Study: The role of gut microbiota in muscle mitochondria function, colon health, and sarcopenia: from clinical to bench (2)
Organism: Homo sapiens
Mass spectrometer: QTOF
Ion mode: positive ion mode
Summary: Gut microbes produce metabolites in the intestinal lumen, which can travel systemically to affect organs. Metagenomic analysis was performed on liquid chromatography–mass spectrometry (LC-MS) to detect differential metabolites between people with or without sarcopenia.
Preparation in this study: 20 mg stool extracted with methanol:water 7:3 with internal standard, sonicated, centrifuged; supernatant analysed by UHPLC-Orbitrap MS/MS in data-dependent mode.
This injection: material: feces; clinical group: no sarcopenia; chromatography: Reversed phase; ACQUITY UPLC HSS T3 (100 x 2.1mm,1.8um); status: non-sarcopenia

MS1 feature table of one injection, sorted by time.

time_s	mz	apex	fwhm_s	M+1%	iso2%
518	445.331	4.7e2	2	-	-
518	335.219	4.5e2	21	-	-
518	459.345	2.7e2	8	-	-
519	245.151	1.0e3	3	-	-
519	391.245	6.4e2	3	-	-
520	351.252	5.3e2	3	-	-
520	444.365	4.6e2	8	-	-
520	311.222	3.1e2	12	-	-
521	443.351	9.8e2	18	-	-
521	492.245	8.8e2	4	-	-
521	343.225	7.7e2	4	-	-
521	399.358	7.0e2	3	-	-
521	313.273	6.2e2	3	-	-
521	498.256	5.8e2	4	-	-
521	465.329	4.3e2	2	-	-
521	929.558	3.4e2	2	-	-
521	555.233	3.0e2	3	-	-
522	591.317	2.8e2	3	-	-
524	277.216	3.0e2	4	-	-
524	327.253	4.4e2	4	-	-
524	82.998	3.4e2	5	-	-
525	393.261	7.0e2	3	-	-
525	309.242	4.6e2	5	-	-
526	472.279	5.0e2	6	-	-
526	411.358	3.8e2	2	-	-
526	512.478	3.2e2	2	-	-
527	344.280	9.3e2	3	-	-
527	501.355	8.2e2	19	44	-
527	104.108	3.6e2	2	-	-
528	298.246	4.2e2	9	-	-
529	95.086	4.9e2	8	-	-
530	280.235	4.2e2	10	-	-
530	498.378	5.9e2	3	-	-
531	371.258	5.7e2	3	-	-
531	142.976	5.2e2	34	-	-
531	158.964	3.6e2	24	-	-
532	354.272	9.5e2	3	-	-
532	124.024	8.2e2	56	-	-
532	387.252	2.7e2	2	-	-
533	298.310	5.8e2	10	-	-
533	229.141	3.5e2	14	-	-
533	444.355	3.5e2	5	-	-
533	522.353	3.0e2	2	-	-
533	189.164	5.4e2	3	-	-
533	341.206	4.5e2	3	-	-
533	81.070	4.1e2	11	-	-
534	121.101	4.5e2	3	-	-
534	600.416	6.4e2	20	-	-
534	335.219	3.8e2	16	-	-
535	296.258	3.3e2	2	-	-
535	351.215	3.0e2	7	-	-
537	332.280	4.2e2	10	-	-
537	313.273	4.1e2	2	-	-
537	331.285	4.2e2	2	-	-
537	80.948	3.8e2	16	-	-
538	371.279	5.3e2	11	-	-
538	228.129	5.3e2	80	-	-
538	502.290	5.6e2	3	-	-
539	480.308	1.3e3	3	36	-
539	588.407	2.8e2	3	-	-
540	293.211	2.9e2	10	-	-
540	374.362	2.4e2	4	-	-
540	367.284	5.7e2	7	-	-
540	439.363	3.1e2	6	-	-
541	498.377	1.1e3	4	51	-
541	425.374	3.4e2	2	-	-
542	566.427	4.1e2	4	-	-
542	476.253	3.3e2	2	-	-
542	506.404	1.3e3	6	32	-
542	372.310	4.7e2	2	-	-
542	394.293	3.6e2	2	-	-
543	305.247	1.2e3	3	-	-
543	452.321	7.1e2	11	-	-
543	457.278	4.1e2	20	-	-
543	349.234	3.4e2	3	-	-
543	95.086	3.2e2	8	-	-
544	468.307	5.5e2	5	-	-
544	388.305	4.3e2	3	-	-
546	480.308	6.2e2	4	-	-
546	427.283	4.2e2	2	-	-
549	317.209	1.1e3	3	-	-
549	499.375	4.7e2	6	-	-
549	321.240	4.2e2	13	-	-
550	373.274	6.8e2	3	-	-
551	107.967	7.2e2	36	-	-
552	80.948	4.9e2	38	-	-
552	262.982	3.5e2	8	-	-
552	358.368	1.3e3	7	-	-
552	271.241	5.3e2	3	-	-
552	207.159	4.0e2	6	-	-
553	81.070	3.5e2	9	-	-
553	367.224	5.9e2	5	-	-
553	346.295	4.7e2	6	-	-
554	293.248	5.5e2	6	-	-
554	272.259	3.7e2	2	-	-
554	343.222	9.8e2	4	-	-
554	333.203	4.2e2	18	-	-
555	468.308	6.1e2	3	-	-
555	317.208	9.2e2	3	-	-
555	461.361	3.9e2	3	-	-
555	337.205	3.9e2	2	-	-
556	425.341	9.0e2	11	-	-
556	277.216	6.8e2	4	-	-
556	353.258	5.3e2	6	-	-
556	357.300	7.0e2	3	-	-
557	443.351	1.3e3	5	35	-
557	312.262	7.2e2	8	-	-
557	335.219	3.7e2	13	-	-
557	95.086	3.4e2	4	-	-
557	452.372	4.9e2	3	-	-
557	366.264	4.0e2	2	-	-
558	485.323	2.5e2	5	-	-
558	344.279	6.4e2	6	-	-
558	229.140	4.0e2	2	-	-
559	464.313	9.4e2	4	-	-
559	486.295	4.8e2	3	-	-
559	309.242	4.7e2	5	-	-
560	346.273	6.9e2	3	-	-
560	157.018	3.2e2	9	-	-
561	262.982	3.7e2	11	-	-
561	532.336	7.1e2	4	-	-
561	313.274	6.7e2	3	-	-
561	443.255	3.9e2	2	-	-
561	831.572	3.9e2	2	-	-
562	263.237	4.1e2	2	-	-
562	373.273	3.0e2	2	-	-
563	485.323	2.8e2	4	-	-
564	457.331	4.9e2	3	-	-
564	439.320	3.4e2	2	-	-
564	309.243	2.7e2	4	-	-
564	445.331	2.7e2	5	-	-
564	293.210	2.6e2	3	-	-
565	349.235	1.0e3	6	-	-
565	205.143	8.1e2	82	-	-
565	163.133	6.0e2	79	-	-
566	104.993	9.0e2	25	-	-
566	158.964	4.0e2	14	-	-
566	337.235	3.3e2	9	-	-
567	333.203	2.8e2	5	-	-
568	229.141	3.7e2	20	-	-
568	207.159	2.6e2	4	-	-
568	223.170	8.1e2	4	-	-
569	335.218	3.4e2	12	-	-
570	411.250	3.6e2	2	-	-
570	501.355	5.6e2	7	-	-
570	130.159	4.5e2	66	-	-
570	443.351	3.8e2	6	-	-
570	320.229	3.0e2	6	-	-
571	373.294	5.0e2	3	-	-
572	412.269	6.3e2	3	-	-
572	354.270	3.9e2	6	-	-
572	529.889	5.1e2	81	-	-
573	301.141	9.1e2	5	-	-
574	279.159	6.3e2	4	-	-
574	441.261	3.2e2	8	-	-
574	453.297	1.2e3	3	27	-
574	149.023	1.0e3	5	-	-
574	883.604	6.7e2	2	-	-
574	413.305	6.4e2	5	-	-
574	271.206	4.9e2	4	-	-
575	457.287	4.3e2	11	-	-
576	382.332	7.7e2	3	-	-
577	499.375	9.6e2	4	37	-
577	158.964	3.6e2	5	-	-
578	309.205	4.0e2	3	-	-
578	487.353	3.1e2	2	-	-
578	500.334	3.0e2	2	-	-
578	281.247	3.0e2	5	-	-
578	314.268	2.7e2	4	-	-
578	207.159	3.2e2	4	-	-
579	341.206	7.1e2	5	-	-
580	215.164	5.0e2	3	-	-
580	311.258	7.0e2	4	-	-
581	441.261	2.3e2	2	-	-
581	95.086	4.1e2	4	-	-
581	295.226	3.4e2	4	-	-
582	263.236	8.3e2	3	-	-
582	429.376	4.9e2	8	-	-
582	81.070	2.9e2	7	-	-
583	546.352	8.8e2	4	-	-
583	512.370	8.4e2	3	-	-
584	455.312	4.1e2	3	-	-
584	341.284	1.0e3	2	-	-
584	587.435	8.4e2	2	72	-
584	456.275	5.6e2	3	-	-
585	524.371	4.3e2	2	-	-
585	366.261	1.4e3	4	-	-
585	898.492	9.7e2	4	35	-
585	521.193	7.3e2	4	-	-
585	597.447	7.0e2	6	-	-
585	537.166	4.2e2	3	-	-
586	697.535	6.4e2	5	48	-
586	532.336	4.9e2	4	-	-
586	599.462	3.4e2	5	-	-
587	279.232	3.1e2	2	-	-
588	227.125	1.0e3	4	-	-
588	281.247	8.1e2	3	-	-
588	185.115	7.9e2	3	-	-
588	375.251	1.3e3	3	-	-
588	407.277	3.3e2	2	-	-
